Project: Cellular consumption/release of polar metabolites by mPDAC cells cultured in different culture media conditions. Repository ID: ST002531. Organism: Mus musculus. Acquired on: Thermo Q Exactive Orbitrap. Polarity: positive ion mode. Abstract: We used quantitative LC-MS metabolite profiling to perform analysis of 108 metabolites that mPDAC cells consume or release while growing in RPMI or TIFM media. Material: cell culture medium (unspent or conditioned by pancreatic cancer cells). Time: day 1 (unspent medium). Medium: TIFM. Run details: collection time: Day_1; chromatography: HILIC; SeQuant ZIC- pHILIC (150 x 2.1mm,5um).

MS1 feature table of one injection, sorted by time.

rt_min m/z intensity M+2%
2.25 360.320 1.6e5 -
2.25 199.170 1.4e5 -
2.25 91.521 1.2e5 -
2.27 494.326 9.0e5 -
2.27 281.139 5.0e5 -
2.27 203.148 2.2e5 -
2.27 166.154 2.0e5 -
2.27 298.166 1.8e5 -
2.27 518.406 1.7e5 -
2.27 200.165 1.5e5 -
2.27 684.547 1.1e5 -
2.29 476.308 5.8e5 -
2.29 335.035 1.4e5 -
2.29 865.304 1.4e5 -
2.29 284.208 1.3e5 -
2.29 338.218 1.1e5 -
2.31 272.259 4.4e5 -
2.31 183.107 2.1e5 -
2.31 146.118 1.9e5 -
2.31 982.278 1.2e5 -
2.33 428.250 3.2e5 -
2.33 472.277 2.5e5 -
2.33 230.249 2.2e5 -
2.33 314.218 1.9e5 -
2.33 104.107 1.1e5 -
2.33 371.228 1.1e5 -
2.33 239.238 1.1e5 -
2.33 290.270 9.3e4 -
2.33 213.160 8.9e4 -
2.35 360.062 2.8e5 -
2.35 324.130 2.6e5 -
2.35 746.565 1.4e5 -
2.37 748.593 3.8e5 -
2.37 327.202 2.6e5 -
2.37 745.560 1.5e5 -
2.37 400.380 1.4e5 -
2.37 776.623 1.3e5 -
2.39 244.192 7.5e5 -
2.39 226.181 5.4e5 -
2.39 343.296 5.2e5 -
